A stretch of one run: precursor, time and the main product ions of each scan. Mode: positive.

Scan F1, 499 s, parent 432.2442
peakList <- data.frame(Mz = c(224.0797, 229.0746, 247.0849, 269.1042, 293.1341, 311.0603, 317.1785, 318.1847, 331.1546, 335.2649, 349.1639, 367.1773, 368.1773, 385.1928, 421.7306, 429.3157, 430.3234, 432.2445),
  rel = c(4, 8, 10, 4, 10, 5, 9, 4, 4, 5, 6, 25, 9, 11, 5, 46, 60, 100))

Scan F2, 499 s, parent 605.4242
peakList <- data.frame(Mz = c(81.0302, 125.0574, 235.1002, 235.1310, 345.2514, 349.1390, 350.1437, 351.1989, 378.1805, 431.1819, 445.2395, 459.1788, 491.2018, 563.2355, 602.3675, 603.3662, 603.4058, 605.4235),
  rel = c(2, 3, 1, 2, 3, 12, 2, 2, 2, 2, 2, 2, 2, 2, 3, 2, 3, 100))

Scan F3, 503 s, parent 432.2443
peakList <- data.frame(Mz = c(121.0999, 131.0015, 171.0658, 199.0646, 211.0647, 229.0743, 247.0883, 261.2169, 317.1761, 331.1537, 332.1602, 335.1871, 335.2550, 349.1656, 367.1805, 385.1898, 430.3247, 432.2433),
  rel = c(11, 5, 5, 5, 21, 8, 8, 5, 10, 11, 7, 12, 7, 9, 20, 15, 7, 100))

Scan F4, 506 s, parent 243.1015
peakList <- data.frame(Mz = c(99.9894, 117.0731, 131.0487, 143.0833, 155.0829, 161.0584, 175.0412, 177.0523, 181.1216, 185.0597, 187.0444, 188.0684, 189.0557, 190.0538, 201.0508, 210.0705, 226.2066, 243.1023),
  rel = c(7, 9, 20, 10, 9, 13, 9, 13, 7, 7, 8, 8, 54, 13, 13, 8, 8, 100))

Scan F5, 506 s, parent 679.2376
peakList <- data.frame(Mz = c(212.0624, 349.1412, 350.1471, 363.3026, 367.2458, 418.2841, 420.1175, 423.2451, 425.2921, 470.2053, 489.1893, 518.1508, 630.2161, 631.2195, 676.2777, 677.3641, 677.4901, 679.2396),
  rel = c(16, 60, 23, 17, 17, 33, 16, 17, 17, 24, 20, 20, 29, 23, 57, 28, 19, 100))

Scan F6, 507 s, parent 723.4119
peakList <- data.frame(Mz = c(81.0673, 86.0966, 120.0814, 137.1309, 181.1191, 222.2209, 223.2240, 265.0822, 283.1505, 320.1697, 335.2589, 369.2878, 395.2757, 417.1823, 570.2581, 599.5065, 721.5150, 723.4111),
  rel = c(12, 8, 9, 11, 10, 61, 9, 7, 10, 7, 10, 8, 7, 9, 14, 13, 9, 100))

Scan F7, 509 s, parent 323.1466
peakList <- data.frame(Mz = c(123.0496, 137.0938, 173.0988, 183.0793, 203.0323, 227.0706, 239.0668, 241.0471, 255.0589, 267.0671, 271.0985, 276.0791, 281.0761, 283.0887, 290.0821, 299.1025, 321.2410, 323.1474),
  rel = c(6, 6, 7, 6, 6, 7, 19, 12, 9, 7, 18, 6, 57, 7, 13, 6, 6, 100))

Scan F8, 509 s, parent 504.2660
peakList <- data.frame(Mz = c(123.0824, 153.0517, 207.0655, 277.1439, 281.0823, 284.1292, 331.1599, 335.2618, 349.1728, 356.1416, 365.1515, 365.6529, 367.1764, 459.1404, 461.2260, 501.3209, 502.3587, 504.2644),
  rel = c(16, 13, 11, 11, 11, 12, 10, 12, 45, 12, 46, 14, 44, 10, 10, 21, 13, 100))

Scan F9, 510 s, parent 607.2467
peakList <- data.frame(Mz = c(301.0740, 345.2441, 349.1380, 350.1453, 419.1727, 431.1837, 432.1903, 446.2198, 447.2221, 459.2148, 519.2082, 519.2413, 531.2298, 547.2379, 549.2490, 591.2661, 605.2698, 607.2541),
  rel = c(18, 16, 80, 46, 14, 25, 17, 16, 28, 15, 17, 31, 17, 17, 37, 17, 17, 100))

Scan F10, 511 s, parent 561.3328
peakList <- data.frame(Mz = c(139.0728, 212.0681, 229.0868, 259.0971, 285.0244, 295.1660, 332.1940, 380.1084, 410.1203, 416.7687, 424.1422, 465.2397, 515.7430, 523.3185, 559.1384, 559.3560, 559.4020, 561.3328),
  rel = c(3, 4, 6, 8, 5, 4, 5, 4, 3, 3, 4, 4, 5, 3, 6, 8, 4, 100))

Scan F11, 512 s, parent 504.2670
peakList <- data.frame(Mz = c(195.0693, 224.1018, 237.0732, 259.0951, 281.0764, 331.1559, 332.1631, 349.1702, 365.1515, 365.6562, 367.1794, 405.2262, 423.7425, 497.3194, 501.2608, 501.3097, 501.3531, 504.2679),
  rel = c(13, 14, 16, 15, 23, 26, 17, 76, 53, 20, 69, 14, 28, 15, 32, 18, 15, 100))

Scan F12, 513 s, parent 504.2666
peakList <- data.frame(Mz = c(93.0693, 259.0963, 281.0766, 331.1552, 335.2566, 349.1689, 350.1754, 356.1459, 356.6580, 365.1613, 365.6526, 367.1781, 423.7465, 461.2937, 495.7671, 501.3540, 502.3445, 504.2626),
  rel = c(12, 20, 20, 19, 21, 84, 27, 26, 18, 18, 25, 44, 15, 15, 17, 35, 12, 100))

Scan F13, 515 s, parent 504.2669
peakList <- data.frame(Mz = c(81.0696, 213.0806, 243.0885, 255.2311, 262.0882, 284.1280, 287.1156, 317.1813, 331.1552, 335.2540, 349.1711, 365.1538, 367.1821, 455.2302, 461.2270, 463.2249, 501.3464, 504.2669),
  rel = c(18, 15, 17, 17, 20, 18, 17, 16, 48, 21, 58, 100, 67, 24, 18, 17, 28, 77))

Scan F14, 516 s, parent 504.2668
peakList <- data.frame(Mz = c(205.0144, 261.2258, 269.0836, 281.0851, 331.1586, 332.1569, 335.2596, 349.1684, 356.1470, 365.1543, 365.6575, 367.1804, 423.2399, 455.2292, 460.2527, 495.2678, 501.3455, 504.2648),
  rel = c(10, 11, 14, 11, 35, 9, 10, 43, 15, 100, 45, 34, 11, 10, 13, 12, 14, 74))

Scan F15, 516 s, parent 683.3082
peakList <- data.frame(Mz = c(119.0789, 241.1338, 335.2568, 361.1776, 361.2358, 447.1985, 458.2128, 460.2210, 473.2356, 503.2460, 519.2390, 545.2215, 547.2336, 591.2263, 592.2324, 637.2714, 638.2596, 683.3054),
  rel = c(33, 33, 65, 75, 36, 33, 41, 49, 45, 79, 40, 38, 100, 46, 57, 77, 41, 43))

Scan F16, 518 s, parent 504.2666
peakList <- data.frame(Mz = c(213.0736, 219.0599, 251.1009, 259.0978, 326.1664, 331.1263, 331.1548, 335.2537, 349.1747, 365.1545, 367.1851, 368.1872, 374.1628, 455.2310, 455.7334, 501.3588, 502.3601, 504.2635),
  rel = c(26, 35, 27, 31, 29, 35, 32, 30, 28, 95, 79, 32, 30, 69, 58, 31, 80, 100))

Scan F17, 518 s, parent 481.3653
peakList <- data.frame(Mz = c(135.0987, 175.0407, 180.1830, 251.0642, 252.1591, 253.0826, 269.0746, 303.2232, 309.1706, 315.0523, 318.6717, 366.2704, 393.1962, 469.0368, 478.3376, 479.2355, 479.3548, 481.3644),
  rel = c(2, 2, 2, 16, 2, 2, 4, 2, 2, 2, 2, 3, 3, 2, 2, 5, 4, 100))

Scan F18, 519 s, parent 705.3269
peakList <- data.frame(Mz = c(349.1393, 350.1414, 377.2643, 433.2015, 447.2180, 448.2188, 475.2108, 476.2157, 477.3402, 503.2043, 535.2300, 536.2380, 548.2451, 549.2502, 593.2517, 608.2625, 609.2678, 610.2748),
  rel = c(21, 3, 18, 6, 12, 3, 15, 6, 6, 4, 21, 10, 4, 8, 5, 100, 44, 12))

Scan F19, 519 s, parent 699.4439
peakList <- data.frame(Mz = c(251.0828, 313.2788, 319.1891, 333.2019, 337.2021, 349.1422, 350.1462, 377.2650, 389.2269, 447.2152, 461.1990, 475.2182, 535.2324, 591.2555, 608.2592, 637.2893, 697.4349, 699.4432),
  rel = c(7, 8, 5, 21, 6, 21, 5, 34, 9, 9, 5, 7, 9, 7, 13, 6, 14, 100))

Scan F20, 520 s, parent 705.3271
peakList <- data.frame(Mz = c(251.0691, 349.1384, 367.1779, 377.2635, 447.2190, 475.2128, 476.2093, 477.3322, 479.3427, 504.2662, 535.2341, 536.2509, 608.2568, 609.2693, 610.2726, 701.4429, 702.4650, 705.3251),
  rel = c(10, 30, 10, 15, 10, 12, 8, 10, 11, 14, 18, 12, 100, 38, 18, 14, 14, 11))

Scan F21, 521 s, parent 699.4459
peakList <- data.frame(Mz = c(333.2130, 359.2210, 389.2274, 447.2166, 460.2285, 475.2139, 493.2198, 516.2161, 573.2473, 579.2208, 591.2594, 608.2660, 625.2715, 635.2449, 637.3013, 653.2689, 697.4294, 699.4432),
  rel = c(5, 10, 11, 5, 7, 12, 10, 8, 8, 10, 13, 16, 6, 6, 12, 11, 14, 100))

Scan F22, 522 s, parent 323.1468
peakList <- data.frame(Mz = c(168.0561, 183.0780, 187.0769, 208.0882, 213.0550, 225.0912, 239.0669, 241.0483, 255.0614, 265.2099, 267.1336, 271.0997, 279.1684, 281.0754, 282.0784, 297.1129, 321.1360, 323.1475),
  rel = c(8, 10, 12, 9, 26, 10, 30, 26, 23, 8, 9, 9, 12, 61, 10, 11, 14, 100))

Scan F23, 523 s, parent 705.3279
peakList <- data.frame(Mz = c(349.1469, 432.1879, 433.2000, 447.2174, 448.2322, 460.1815, 475.2127, 476.2216, 504.2059, 535.2351, 536.2341, 537.2457, 549.2548, 580.2643, 607.2547, 608.2638, 609.2689, 610.2691),
  rel = c(3, 3, 5, 10, 4, 3, 21, 9, 4, 15, 10, 4, 6, 3, 6, 100, 52, 12))

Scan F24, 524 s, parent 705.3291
peakList <- data.frame(Mz = c(225.1354, 349.1417, 377.2604, 432.1899, 447.2192, 448.2168, 475.2129, 476.2155, 491.1994, 521.2177, 535.2339, 536.2385, 593.2380, 607.2573, 608.2635, 609.2645, 610.2693, 702.4647),
  rel = c(4, 5, 5, 4, 8, 4, 23, 5, 4, 3, 19, 4, 4, 4, 100, 35, 6, 4))

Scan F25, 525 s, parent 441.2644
peakList <- data.frame(Mz = c(81.0682, 95.0852, 98.9833, 127.0151, 155.0094, 183.0406, 184.0427, 201.0509, 202.0537, 273.0758, 313.2735, 314.2764, 319.1953, 337.2029, 393.2260, 421.2683, 439.2430, 441.2650),
  rel = c(3, 5, 9, 7, 30, 69, 5, 8, 3, 8, 100, 14, 8, 11, 5, 12, 7, 54))

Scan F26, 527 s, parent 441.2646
peakList <- data.frame(Mz = c(98.9835, 127.0154, 137.0561, 155.0094, 183.0413, 184.0468, 201.0511, 223.0928, 273.0744, 313.2738, 314.2780, 315.2766, 319.1945, 337.2058, 393.2297, 421.2732, 422.2763, 441.2650),
  rel = c(10, 13, 3, 27, 92, 3, 11, 4, 5, 100, 14, 3, 3, 6, 3, 16, 3, 31))

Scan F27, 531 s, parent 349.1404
peakList <- data.frame(Mz = c(89.0642, 99.0450, 105.0324, 135.1168, 151.0938, 161.1288, 169.0816, 193.0863, 199.0990, 211.1090, 244.9595, 247.9260, 267.1624, 317.1783, 331.1059, 339.2144, 345.1976, 349.1393),
  rel = c(3, 5, 4, 3, 2, 2, 3, 3, 2, 3, 2, 3, 5, 3, 3, 4, 3, 100))

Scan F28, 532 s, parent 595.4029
peakList <- data.frame(Mz = c(137.0643, 153.0207, 161.0951, 167.9738, 244.1806, 256.0942, 317.1768, 318.1819, 335.1887, 336.1914, 339.2113, 349.1364, 367.1997, 434.2566, 445.2183, 592.3325, 593.2690, 593.3779),
  rel = c(10, 9, 7, 9, 7, 7, 100, 14, 81, 16, 9, 9, 9, 6, 8, 6, 13, 9))

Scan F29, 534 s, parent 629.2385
peakList <- data.frame(Mz = c(128.0736, 155.0770, 159.1180, 160.1196, 163.1142, 229.0888, 314.2243, 335.2640, 344.1103, 349.2318, 525.2344, 553.2192, 554.2252, 609.2838, 627.2504, 627.3051, 627.4725, 629.2474),
  rel = c(17, 20, 16, 15, 22, 15, 16, 17, 15, 15, 31, 100, 26, 21, 25, 19, 20, 71))

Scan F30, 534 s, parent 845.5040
peakList <- data.frame(Mz = c(116.0663, 147.1167, 157.0982, 267.1596, 305.0914, 334.2413, 349.2011, 350.1993, 505.3990, 519.2939, 566.2604, 567.2800, 607.2578, 608.2659, 631.6584, 807.9998, 843.4761, 845.5045),
  rel = c(3, 4, 4, 6, 4, 3, 9, 3, 4, 17, 4, 8, 11, 3, 3, 4, 15, 100))

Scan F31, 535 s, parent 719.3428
peakList <- data.frame(Mz = c(257.0636, 267.1644, 335.2550, 401.3524, 447.2163, 449.1898, 475.2100, 476.2148, 477.2256, 524.2210, 549.2515, 550.2560, 597.2711, 622.2748, 623.2787, 624.2763, 717.3061, 717.4199),
  rel = c(7, 6, 10, 8, 13, 7, 20, 12, 10, 8, 19, 11, 6, 100, 39, 27, 6, 98))

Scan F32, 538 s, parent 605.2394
peakList <- data.frame(Mz = c(243.1754, 281.0789, 345.2411, 349.1401, 401.1247, 433.1701, 446.2184, 461.1987, 487.2427, 501.2244, 519.2336, 531.2375, 532.2416, 547.2394, 549.2471, 579.2657, 591.2532, 605.2397),
  rel = c(15, 19, 15, 67, 13, 9, 11, 15, 11, 21, 13, 14, 11, 15, 15, 16, 11, 100))

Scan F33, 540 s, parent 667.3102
peakList <- data.frame(Mz = c(209.1086, 247.1208, 263.0493, 275.1146, 293.1251, 339.1419, 345.2408, 408.1834, 431.1887, 435.1876, 541.1631, 547.2031, 547.2338, 548.2484, 549.2443, 621.2643, 622.2700, 667.3036),
  rel = c(18, 35, 17, 60, 34, 21, 39, 28, 17, 21, 18, 21, 24, 21, 24, 100, 57, 58))

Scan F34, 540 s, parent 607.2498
peakList <- data.frame(Mz = c(347.2594, 349.1409, 350.1465, 401.1194, 402.1266, 409.2016, 418.2112, 446.2112, 451.1995, 510.2249, 547.2335, 567.2608, 569.2350, 570.2471, 604.4499, 605.2361, 605.3198, 607.2574),
  rel = c(16, 61, 20, 42, 10, 10, 10, 13, 10, 12, 30, 11, 52, 15, 12, 15, 25, 100))

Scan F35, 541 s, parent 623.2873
peakList <- data.frame(Mz = c(407.2256, 463.2173, 475.2118, 476.2253, 477.2319, 489.2364, 537.2847, 549.2521, 550.2558, 551.2576, 552.2612, 555.2987, 579.2977, 580.3018, 581.3071, 593.2795, 621.2694, 623.2853),
  rel = c(11, 17, 23, 18, 27, 15, 8, 8, 100, 56, 8, 15, 43, 19, 10, 10, 50, 96))

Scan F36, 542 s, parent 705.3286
peakList <- data.frame(Mz = c(198.7814, 317.1783, 335.1347, 433.1950, 447.2140, 459.2322, 475.2119, 476.2097, 479.3528, 535.2291, 536.2282, 549.2467, 607.2588, 608.2625, 609.2690, 610.2673, 663.3076, 703.3572),
  rel = c(4, 4, 5, 4, 5, 4, 14, 7, 5, 19, 7, 12, 8, 100, 42, 10, 4, 6))

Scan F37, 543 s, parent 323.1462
peakList <- data.frame(Mz = c(80.0249, 109.0989, 137.0460, 149.8242, 166.0842, 199.0367, 211.0766, 213.0559, 239.0753, 241.0222, 243.0997, 255.0615, 271.0945, 281.0775, 282.0855, 297.1158, 300.0888, 323.1444),
  rel = c(9, 9, 7, 9, 10, 7, 11, 18, 30, 8, 8, 10, 13, 37, 17, 22, 7, 100))

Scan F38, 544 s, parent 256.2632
peakList <- data.frame(Mz = c(153.0684, 172.0722, 173.0580, 174.0323, 177.0514, 189.0536, 199.0753, 201.0523, 203.0697, 205.0512, 213.0549, 217.0538, 227.0704, 229.0499, 231.0588, 243.0661, 244.0703, 256.2649),
  rel = c(3, 3, 4, 5, 6, 7, 3, 8, 5, 13, 6, 8, 14, 36, 4, 3, 5, 100))

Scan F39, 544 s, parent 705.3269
peakList <- data.frame(Mz = c(226.1471, 433.1970, 447.2125, 462.2053, 475.2118, 476.2177, 503.2046, 505.2096, 535.2377, 548.2407, 549.2436, 607.2609, 608.2636, 609.2649, 610.2772, 701.4639, 702.4697, 703.4673),
  rel = c(3, 3, 5, 4, 13, 11, 4, 5, 15, 4, 10, 8, 100, 42, 5, 3, 5, 4))

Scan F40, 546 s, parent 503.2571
peakList <- data.frame(Mz = c(97.0268, 110.9727, 175.1031, 251.0861, 252.0710, 277.2134, 300.9284, 310.7017, 347.1509, 349.1592, 364.1464, 365.1639, 366.1722, 383.1769, 500.3466, 501.2959, 501.3736, 503.2575),
  rel = c(11, 7, 7, 10, 7, 19, 7, 8, 13, 7, 36, 30, 9, 14, 14, 37, 42, 100))

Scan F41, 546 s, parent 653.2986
peakList <- data.frame(Mz = c(491.2070, 523.2764, 549.2034, 551.2520, 552.2734, 591.2704, 593.2816, 607.2507, 608.2505, 611.2848, 612.2880, 613.2853, 625.3074, 626.2960, 634.2856, 650.3972, 651.2830, 653.3001),
  rel = c(11, 12, 13, 15, 12, 13, 12, 39, 18, 53, 17, 11, 14, 12, 11, 17, 42, 100))

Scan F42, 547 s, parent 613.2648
peakList <- data.frame(Mz = c(410.2096, 425.1941, 438.2065, 439.2133, 440.2263, 469.2197, 483.2327, 495.2498, 497.2168, 512.2402, 527.2678, 528.2720, 569.2766, 570.2444, 571.2537, 572.2618, 573.2626, 613.2646),
  rel = c(4, 6, 4, 4, 4, 6, 9, 4, 6, 5, 8, 4, 6, 11, 52, 21, 3, 100))

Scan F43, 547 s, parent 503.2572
peakList <- data.frame(Mz = c(145.0466, 203.0517, 251.0688, 259.0908, 261.2240, 267.1313, 277.2154, 278.0851, 329.1478, 347.1523, 349.1660, 365.1637, 384.2225, 480.9736, 500.3426, 501.2914, 501.3674, 503.2579),
  rel = c(6, 7, 8, 7, 5, 5, 8, 8, 5, 11, 7, 20, 5, 6, 11, 100, 24, 46))

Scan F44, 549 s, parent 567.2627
peakList <- data.frame(Mz = c(95.0836, 175.1331, 199.7876, 297.0504, 407.2209, 421.2400, 435.2131, 494.2617, 521.2649, 523.2203, 523.2719, 524.2680, 538.2596, 549.2427, 551.2587, 564.3553, 565.3466, 567.2611),
  rel = c(10, 11, 11, 10, 12, 10, 18, 11, 12, 11, 17, 10, 10, 13, 17, 19, 13, 100))

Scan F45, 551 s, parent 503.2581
peakList <- data.frame(Mz = c(101.0230, 171.0001, 229.0860, 251.0842, 259.0491, 259.0998, 265.0910, 293.1108, 298.0746, 317.1912, 364.1362, 364.1652, 365.1653, 365.2393, 417.1522, 500.3798, 501.3638, 503.2556),
  rel = c(8, 8, 10, 10, 11, 8, 15, 8, 9, 11, 8, 10, 15, 8, 10, 10, 52, 100))

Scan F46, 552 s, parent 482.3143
peakList <- data.frame(Mz = c(109.1028, 127.0132, 144.0733, 223.1238, 252.0682, 259.0841, 266.1747, 269.0980, 312.1098, 399.2186, 408.1436, 462.2195, 467.3859, 468.1661, 479.3162, 479.3532, 479.7854, 482.3140),
  rel = c(6, 5, 6, 7, 10, 7, 5, 11, 8, 6, 6, 6, 6, 7, 6, 10, 7, 100))

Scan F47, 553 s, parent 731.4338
peakList <- data.frame(Mz = c(121.1012, 262.2514, 313.2051, 334.1179, 335.1247, 335.2518, 349.1488, 353.2607, 403.1887, 404.2041, 450.2397, 453.2103, 454.2109, 473.3580, 495.2551, 519.2905, 520.2965, 731.4352),
  rel = c(2, 1, 1, 3, 4, 2, 1, 1, 14, 1, 4, 8, 1, 1, 2, 16, 2, 100))

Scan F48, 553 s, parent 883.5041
peakList <- data.frame(Mz = c(129.0666, 243.0792, 405.2072, 406.1374, 421.7504, 465.2055, 466.2195, 549.2291, 553.2172, 621.2717, 622.2703, 623.2922, 627.2549, 659.3829, 660.3655, 721.4753, 881.6262, 883.5020),
  rel = c(2, 3, 2, 2, 2, 4, 5, 2, 4, 10, 6, 3, 10, 4, 2, 3, 3, 100))

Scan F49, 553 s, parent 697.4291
peakList <- data.frame(Mz = c(123.0398, 229.0841, 233.1618, 281.1738, 313.2778, 331.1860, 333.2026, 334.2101, 369.2782, 387.2192, 388.2148, 389.2374, 519.4105, 599.3579, 659.2401, 668.1262, 695.3994, 697.4295),
  rel = c(3, 3, 4, 22, 5, 6, 7, 4, 4, 9, 4, 3, 13, 4, 4, 3, 5, 100))

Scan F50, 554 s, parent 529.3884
peakList <- data.frame(Mz = c(79.0528, 81.0681, 95.0799, 121.0991, 140.0697, 185.1367, 203.1736, 268.0988, 271.1183, 288.9610, 296.1079, 312.2273, 406.3080, 413.1966, 455.3317, 507.2747, 527.3629, 529.3938),
  rel = c(12, 9, 10, 25, 13, 11, 10, 11, 10, 10, 14, 14, 10, 9, 13, 14, 16, 100))

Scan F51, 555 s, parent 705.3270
peakList <- data.frame(Mz = c(269.1727, 335.2591, 447.2167, 448.2199, 475.2105, 476.2124, 503.2118, 529.3864, 530.3949, 535.2318, 536.2380, 537.2433, 548.2435, 549.2506, 607.2510, 608.2632, 609.2652, 610.2715),
  rel = c(15, 7, 9, 4, 16, 7, 3, 17, 4, 13, 6, 2, 4, 5, 7, 100, 38, 7))

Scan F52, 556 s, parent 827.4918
peakList <- data.frame(Mz = c(229.1450, 243.0811, 275.0417, 331.1856, 333.2036, 335.2103, 335.2541, 497.3033, 519.2920, 520.2983, 535.2934, 549.2670, 550.2745, 551.2739, 743.4474, 824.5555, 825.5295, 827.4914),
  rel = c(2, 3, 1, 4, 4, 1, 5, 2, 21, 10, 3, 8, 3, 4, 2, 3, 12, 100))

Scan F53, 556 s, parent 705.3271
peakList <- data.frame(Mz = c(81.0327, 121.1001, 229.0864, 269.1693, 335.2568, 447.2199, 448.2229, 475.2097, 529.3875, 535.2317, 536.2313, 548.2384, 549.2495, 593.2308, 607.2574, 608.2599, 609.2650, 610.2752),
  rel = c(6, 8, 4, 13, 17, 11, 5, 28, 13, 14, 7, 8, 4, 5, 6, 100, 56, 8))

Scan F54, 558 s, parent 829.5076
peakList <- data.frame(Mz = c(85.0289, 304.1981, 333.2010, 334.2070, 335.2581, 349.1764, 477.2207, 501.3555, 519.2947, 520.2996, 521.2949, 551.2785, 552.2900, 744.4293, 759.4266, 826.5083, 827.4965, 829.5066),
  rel = c(1, 1, 8, 1, 1, 1, 1, 1, 12, 3, 1, 7, 1, 1, 1, 1, 16, 100))

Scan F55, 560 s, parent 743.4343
peakList <- data.frame(Mz = c(207.1372, 243.0823, 247.1291, 281.1765, 335.2520, 337.2693, 465.2083, 466.2146, 467.2200, 519.2960, 520.2917, 543.3973, 581.3808, 677.4801, 740.4231, 740.9243, 741.4225, 743.4341),
  rel = c(1, 1, 1, 1, 1, 1, 8, 2, 1, 7, 2, 1, 1, 1, 1, 2, 1, 100))

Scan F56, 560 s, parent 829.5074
peakList <- data.frame(Mz = c(97.0281, 259.0931, 261.2201, 275.2022, 317.1745, 333.2051, 335.2560, 381.1960, 426.9315, 519.2914, 520.3046, 551.2828, 552.2886, 591.3041, 619.3480, 744.4356, 827.4979, 829.5086),
  rel = c(1, 1, 1, 1, 1, 3, 2, 1, 1, 9, 2, 9, 3, 2, 1, 1, 4, 100))

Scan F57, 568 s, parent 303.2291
peakList <- data.frame(Mz = c(79.0527, 81.0706, 91.0544, 107.0834, 132.0899, 135.0864, 145.0995, 149.1338, 177.0374, 183.2258, 189.0462, 198.0534, 199.0323, 218.1005, 219.0816, 233.0976, 272.0654, 303.2249),
  rel = c(9, 11, 12, 11, 17, 14, 9, 9, 11, 12, 9, 9, 10, 9, 12, 12, 11, 100))

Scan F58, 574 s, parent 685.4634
peakList <- data.frame(Mz = c(109.0985, 111.0430, 131.0864, 133.0988, 147.1202, 161.1339, 333.2056, 335.2574, 351.2137, 352.2185, 407.2374, 650.3136, 682.4426, 682.5001, 683.3040, 683.4492, 683.5041, 685.4644),
  rel = c(4, 4, 5, 5, 5, 7, 5, 9, 16, 5, 5, 4, 19, 15, 5, 63, 11, 100))

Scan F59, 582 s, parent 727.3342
peakList <- data.frame(Mz = c(263.2421, 337.2692, 461.2318, 516.2098, 533.2068, 544.2104, 545.2059, 599.5062, 600.5114, 601.5086, 619.2999, 645.2728, 663.2869, 664.2852, 681.2982, 709.3354, 725.4839, 727.3405),
  rel = c(9, 9, 7, 7, 7, 9, 11, 100, 20, 8, 7, 9, 35, 21, 7, 14, 7, 54))

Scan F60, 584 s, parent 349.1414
peakList <- data.frame(Mz = c(83.0825, 99.9887, 121.1012, 149.0909, 150.9734, 179.1426, 192.9387, 197.0489, 203.1330, 213.0580, 245.0784, 292.1571, 301.1278, 319.0430, 330.1160, 347.1611, 347.2560, 349.1434),
  rel = c(3, 3, 5, 6, 3, 3, 4, 4, 3, 5, 5, 4, 3, 3, 5, 5, 7, 100))

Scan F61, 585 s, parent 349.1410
peakList <- data.frame(Mz = c(93.0696, 121.0967, 146.9762, 159.1133, 170.9974, 181.0827, 207.1349, 213.0488, 224.0441, 243.0913, 265.1049, 301.2145, 302.9659, 307.1878, 329.1389, 347.1667, 347.2536, 349.1431),
  rel = c(7, 5, 6, 4, 6, 5, 6, 6, 6, 5, 4, 7, 5, 5, 7, 10, 20, 100))

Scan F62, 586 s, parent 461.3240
peakList <- data.frame(Mz = c(121.1003, 147.1214, 149.1301, 161.1354, 165.0969, 189.0885, 203.1989, 217.1268, 225.0459, 228.1856, 319.1727, 336.1511, 427.3576, 441.3677, 443.3082, 443.3562, 459.2164, 461.3230),
  rel = c(5, 4, 4, 7, 6, 4, 4, 4, 9, 4, 4, 4, 6, 5, 8, 7, 8, 100))

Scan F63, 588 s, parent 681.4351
peakList <- data.frame(Mz = c(151.0945, 313.2822, 317.2085, 331.1796, 387.2202, 388.2158, 436.3802, 535.2445, 535.3644, 562.2334, 575.2624, 579.2684, 590.2642, 593.3223, 609.2560, 637.2532, 655.3143, 681.4368),
  rel = c(9, 10, 10, 8, 12, 14, 8, 14, 12, 9, 10, 9, 9, 9, 9, 12, 11, 100))

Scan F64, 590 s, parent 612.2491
peakList <- data.frame(Mz = c(221.1410, 431.1911, 461.2264, 510.1981, 524.2083, 533.2593, 534.2714, 539.2414, 539.8683, 540.2437, 571.2032, 583.2359, 593.2689, 594.2762, 595.2809, 609.3334),
  rel = c(2, 2, 2, 7, 2, 2, 2, 100, 2, 28, 4, 5, 8, 5, 2, 3))

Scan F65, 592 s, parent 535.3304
peakList <- data.frame(Mz = c(168.0779, 180.0790, 181.0902, 182.0936, 196.1118, 252.1744, 253.1783, 259.1000, 281.0809, 284.3399, 339.2191, 389.3513, 420.2316, 433.1942, 447.2186, 492.7665, 497.2537, 533.2802),
  rel = c(4, 3, 4, 4, 12, 100, 18, 4, 12, 3, 4, 3, 4, 4, 9, 4, 5, 4))

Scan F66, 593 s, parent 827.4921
peakList <- data.frame(Mz = c(121.0985, 147.0419, 291.2127, 331.1956, 336.2578, 337.2770, 489.3907, 519.2936, 519.4045, 520.3022, 521.2951, 549.2628, 550.2632, 570.4722, 823.5217, 824.5267, 825.4813, 827.4913),
  rel = c(1, 1, 1, 1, 1, 2, 1, 15, 1, 6, 3, 7, 3, 1, 3, 2, 2, 100))

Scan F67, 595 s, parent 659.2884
peakList <- data.frame(Mz = c(107.0919, 223.0912, 224.1331, 255.1646, 296.0751, 313.2034, 316.1948, 403.1922, 431.6694, 492.2632, 531.4092, 613.3103, 616.3049, 621.3449, 656.3239, 657.2914, 657.4153, 659.2934),
  rel = c(2, 2, 3, 2, 3, 2, 2, 2, 2, 3, 3, 3, 3, 2, 3, 4, 3, 100))

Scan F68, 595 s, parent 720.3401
peakList <- data.frame(Mz = c(282.2738, 337.2694, 461.2228, 517.2446, 545.2494, 560.2712, 599.5040, 618.2983, 619.2987, 632.2899, 632.3242, 633.3442, 646.3031, 647.2980, 661.3252, 662.3283, 663.3336, 720.3395),
  rel = c(7, 8, 6, 15, 11, 16, 16, 8, 8, 8, 10, 9, 13, 7, 75, 43, 8, 100))

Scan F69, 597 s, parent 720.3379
peakList <- data.frame(Mz = c(517.2451, 518.2459, 532.2674, 545.2455, 546.2491, 560.2643, 561.2687, 563.2762, 599.5059, 632.3118, 633.3132, 646.2968, 647.3061, 660.3112, 661.3234, 662.3335, 663.3313, 720.3384),
  rel = c(10, 6, 7, 13, 11, 23, 7, 7, 19, 6, 7, 16, 5, 6, 83, 31, 13, 100))

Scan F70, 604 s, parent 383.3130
peakList <- data.frame(Mz = c(157.0523, 175.1518, 191.1087, 203.0329, 207.7667, 215.0305, 245.0788, 252.2070, 257.0808, 271.0987, 285.1505, 313.1446, 314.1533, 351.1517, 362.0103, 381.1920, 381.2786, 383.3141),
  rel = c(1, 2, 2, 3, 1, 2, 2, 1, 3, 4, 2, 13, 2, 2, 2, 6, 2, 100))

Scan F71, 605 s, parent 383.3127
peakList <- data.frame(Mz = c(121.0615, 185.0668, 186.0427, 201.0527, 215.0355, 257.0789, 258.0830, 271.0925, 285.0664, 313.1430, 314.1425, 350.2738, 352.1958, 380.9192, 381.1830, 381.2210, 381.2983, 383.3149),
  rel = c(2, 2, 2, 2, 2, 2, 3, 4, 2, 14, 3, 2, 2, 2, 2, 3, 2, 100))

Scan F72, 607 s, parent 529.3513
peakList <- data.frame(Mz = c(89.0588, 113.0457, 115.0689, 116.0731, 137.0591, 155.0997, 161.1012, 188.1022, 193.0819, 195.0982, 262.0189, 357.2371, 431.3441, 459.3414, 471.2688, 527.2473, 527.3715, 529.3524),
  rel = c(5, 5, 4, 4, 4, 5, 6, 4, 4, 4, 5, 5, 4, 4, 4, 5, 8, 100))

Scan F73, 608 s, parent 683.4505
peakList <- data.frame(Mz = c(135.1150, 137.0567, 331.1921, 349.1974, 351.2114, 405.2254, 412.2254, 495.2414, 512.2884, 555.5278, 575.2658, 641.2971, 642.2967, 664.4200, 681.2906, 681.3634, 681.4355, 683.4510),
  rel = c(12, 14, 14, 34, 19, 28, 11, 16, 19, 11, 11, 35, 14, 12, 14, 11, 100, 85))

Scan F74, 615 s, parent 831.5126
peakList <- data.frame(Mz = c(109.1015, 257.1905, 275.1965, 313.2716, 314.2703, 349.2395, 471.3456, 475.3259, 475.3723, 521.3058, 587.4698, 827.4876, 828.4549, 828.4885, 829.4269, 829.5154, 829.5827, 831.5219),
  rel = c(7, 9, 9, 21, 7, 11, 7, 7, 7, 19, 24, 13, 10, 9, 8, 17, 6, 100))

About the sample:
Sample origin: Citrus sinensis
Instrument: maXis 4G
Preparation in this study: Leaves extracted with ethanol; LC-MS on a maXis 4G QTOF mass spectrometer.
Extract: ethanol
Material: leaf
Method: maXis 4G LC-MS
Project: UCR citrus survivor study orchard samples 2018
Repository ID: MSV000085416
